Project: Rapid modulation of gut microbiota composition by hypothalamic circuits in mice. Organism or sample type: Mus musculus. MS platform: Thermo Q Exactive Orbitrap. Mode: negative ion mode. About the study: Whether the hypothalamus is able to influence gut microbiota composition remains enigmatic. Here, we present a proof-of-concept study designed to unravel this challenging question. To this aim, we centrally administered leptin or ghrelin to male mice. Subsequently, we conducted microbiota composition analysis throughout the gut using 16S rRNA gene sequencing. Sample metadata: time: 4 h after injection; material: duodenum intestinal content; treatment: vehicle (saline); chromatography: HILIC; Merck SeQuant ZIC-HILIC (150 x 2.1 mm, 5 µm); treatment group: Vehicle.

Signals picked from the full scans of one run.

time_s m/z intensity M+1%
1793 182.9225 6.1e4 -
1793 135.0519 2.6e4 -
1793 94.0122 2.5e4 -
1793 327.0954 2.3e4 -
1793 177.0424 2.3e4 -
1793 172.0988 2.0e4 -
1796 91.0273 1.7e5 -
1796 229.0874 3.7e4 -
1799 293.1772 4.7e4 -
1799 169.0632 3.0e4 -
1802 156.0676 3.1e4 -
1802 124.0416 3.0e4 -
1802 156.0318 2.6e4 -
1802 94.0166 2.3e4 -
1802 165.0568 2.0e4 -
1806 132.9931 7.8e5 -
1806 91.0015 7.1e5 -
1806 66.0098 4.0e5 -
1806 135.9901 2.1e4 -
1809 114.0209 6.6e4 -
1809 766.5430 3.4e4 -
1809 129.9376 3.3e4 -
1809 189.8630 2.4e4 -
1809 311.7940 2.4e4 -
1809 262.9760 1.8e4 -
1812 182.9822 4.7e5 -
1812 228.9852 2.5e5 -
1812 332.9163 3.6e4 -
1812 224.0417 2.9e4 -
1812 201.9843 2.2e4 -
1812 400.2791 2.1e4 -
1812 382.1308 1.9e4 -
1815 304.2367 2.4e4 -
1819 140.0115 6.4e4 -
1819 112.9920 6.2e4 -
1819 137.0004 5.2e4 -
1819 514.2837 3.1e4 -
1819 80.9766 3.0e4 -
1819 143.0362 2.8e4 -
1819 126.9818 1.7e4 -
1819 119.0266 1.7e4 -
1822 82.9724 5.3e5 -
1822 182.9820 3.7e5 -
1822 72.9433 1.2e5 -
1822 228.9794 7.4e4 -
1822 154.8820 5.5e4 -
1822 228.9038 3.9e4 -
1822 121.9526 2.6e4 -
1822 162.9138 2.3e4 -
1822 62.9926 2.2e4 -
1825 146.9730 4.5e4 -
1825 157.0518 3.3e4 -
1825 99.9268 3.2e4 -
1825 187.0624 3.2e4 -
1828 91.0140 4.8e4 -
1831 229.0065 2.3e5 -
1831 91.0279 1.6e5 -
1831 183.0006 1.3e5 -
1831 118.9054 1.1e5 -
1831 186.0428 2.7e4 -
1831 84.0288 2.4e4 -
1831 424.1779 2.0e4 -
1835 117.0207 7.0e5 -
1835 112.8973 3.5e4 -
1835 180.9246 2.1e4 -
1835 347.8611 1.6e4 -
1838 213.0003 3.1e4 -
1838 119.9872 2.6e4 -
1838 141.0212 1.9e4 -
1841 90.9816 1.6e5 -
1841 138.0321 9.0e4 -
1841 112.9826 6.4e4 -
1841 137.0005 5.9e4 -
1841 353.2009 3.3e4 -
1841 200.9322 3.2e4 -
1841 91.0221 2.8e4 -
1841 146.9480 2.0e4 -
1844 182.9824 4.0e5 -
1844 145.9249 3.4e4 -
1844 101.0256 2.3e4 -
1844 109.0170 1.8e4 -
1848 66.0098 4.2e5 -
1848 222.9030 2.2e4 -
1851 140.0114 6.3e4 -
1851 122.9772 3.0e4 -
1854 228.9023 4.7e4 -
1854 201.9980 2.5e4 -
1854 90.9860 2.4e4 -
1854 179.0220 2.1e4 -
1854 249.0159 2.1e4 -
1857 82.9724 5.0e5 -
1857 148.0297 4.1e4 -
1857 200.0324 3.3e4 -
1857 210.8434 3.3e4 -
1857 193.0877 2.8e4 -
1857 86.9974 2.6e4 -
1857 742.5410 2.3e4 -
1857 251.8386 2.3e4 -
1857 419.0113 2.1e4 -
1860 128.9344 8.1e5 -
1860 229.0138 4.9e4 -
1860 208.9861 3.1e4 -
1860 139.0527 1.6e4 -
1864 83.0256 4.6e5 -
1864 91.0278 1.6e5 -
1864 94.0167 3.1e4 -
1864 168.0314 2.6e4 -
1864 144.0468 2.5e4 -
1864 182.9610 2.3e4 -
1864 247.9890 2.3e4 -
1864 177.0425 2.3e4 -
1864 183.0190 2.1e4 -
1864 350.1256 1.9e4 -
1864 176.8442 1.9e4 -
1864 113.0192 1.9e4 -
1867 66.0098 3.9e5 -
1867 61.9903 6.0e4 -
1867 127.9406 3.6e4 -
1867 193.9796 3.2e4 -
1867 213.9116 2.9e4 -
1867 174.9651 2.3e4 -
1867 167.0112 1.5e4 -
1870 293.1779 4.4e4 -
1870 134.9771 3.2e4 -
1870 164.0115 2.6e4 -
1870 195.9773 2.5e4 -
1870 267.0211 2.4e4 -
1870 81.9786 2.1e4 -
1873 160.0163 2.6e4 -
1873 151.0525 2.4e4 -
1873 128.9955 2.0e4 -
1873 156.0319 1.8e4 -
1873 110.9866 1.7e4 -
1880 82.9724 4.9e5 -
1880 99.0096 3.0e4 -
1880 112.9550 1.7e4 -
1883 229.0040 1.7e5 -
1883 72.9433 1.1e5 -
1883 132.0217 2.9e4 -
1883 84.0288 1.9e4 -
1886 66.0097 4.4e5 -
1886 140.0114 7.6e4 -
1886 127.0527 3.1e4 -
1886 109.0169 2.5e4 -
1886 177.9138 2.3e4 -
1886 101.9820 1.9e4 -
1893 90.9808 1.5e5 -
1893 91.0271 1.2e5 -
1893 154.0005 1.9e4 -
1896 194.0831 3.2e4 -
1896 193.9792 2.6e4 -
1899 183.0054 1.4e5 -
1899 237.8612 3.3e4 -
1899 289.0675 2.7e4 -
1899 113.0257 2.6e4 -
1899 130.0886 2.5e4 -
1899 347.8612 1.7e4 -
1902 66.0097 4.6e5 -
1902 182.9233 8.1e4 -
1902 194.9897 3.6e4 -
1902 339.9273 1.9e4 -
1906 180.0345 2.7e4 -
1906 180.9009 2.2e4 -
1906 174.9787 2.0e4 -
1909 137.0004 7.6e4 -
1909 150.0019 4.9e4 -
1909 91.0134 4.7e4 -
1909 229.0890 3.9e4 -
1909 191.0205 3.7e4 -
1909 291.8988 2.9e4 -
1909 156.0676 2.6e4 -
1909 255.0095 2.4e4 -
1909 205.8402 2.4e4 -
1909 94.0166 2.3e4 -
1909 166.0552 2.3e4 -
1909 127.0050 2.1e4 -
1912 138.0321 1.1e5 -
1912 61.9905 3.1e4 -
1912 229.9376 2.8e4 -
1912 280.8541 2.4e4 -
1912 143.0226 1.9e4 -
1915 146.9733 6.2e4 -
1915 169.0154 3.5e4 -
1915 193.0876 2.6e4 -
1915 101.0255 2.6e4 -
1915 170.8717 2.5e4 -
1919 133.9930 2.9e4 -
1919 192.0345 2.5e4 -
1919 94.9726 2.3e4 -
1919 295.2277 1.9e4 -
1922 183.0576 6.7e4 -
1922 120.9292 3.5e4 -
1922 142.9251 3.4e4 -
1922 99.0096 3.0e4 -
1922 167.0111 2.9e4 -
1922 175.0620 2.4e4 -
1922 307.8734 2.0e4 -
1925 183.0052 1.4e5 -
1925 149.9893 4.4e4 -
1925 224.0415 3.1e4 -
1925 119.0264 2.6e4 -
1925 142.0159 1.9e4 -
1925 107.0374 1.9e4 -
1925 262.9754 1.7e4 -
1928 112.9828 5.7e4 -
1928 187.0265 3.2e4 -
1928 173.0574 2.5e4 -
1928 119.9871 2.4e4 -
1928 167.9968 2.2e4 -
1928 128.9955 2.2e4 -
1928 169.0631 1.9e4 -
1932 247.9888 3.4e4 -
1932 170.0473 2.4e4 -
1932 134.0508 2.2e4 -
1935 91.0187 4.2e4 -
1938 90.9812 1.5e5 -
1938 187.0623 3.2e4 -
1938 168.0314 2.3e4 -
1938 130.0885 1.9e4 -
1941 146.9610 6.4e4 -
1941 329.9230 3.1e4 -
1941 267.0210 2.9e4 -
1941 350.1257 2.7e4 -
1941 185.0573 2.3e4 -
1941 135.0519 1.9e4 -
1945 137.0004 7.0e4 -
1945 127.0527 3.5e4 -
1945 204.0422 2.7e4 -
1948 279.9605 3.0e4 -
1948 164.0000 2.3e4 -
1951 229.0164 3.9e4 -
1951 201.0778 3.0e4 -
1954 81.9786 2.6e4 -
1958 90.9904 3.7e4 -
1958 213.9115 2.8e4 -
1961 112.9916 7.0e4 -
1967 180.9010 2.1e4 -
1974 82.9723 4.7e5 -
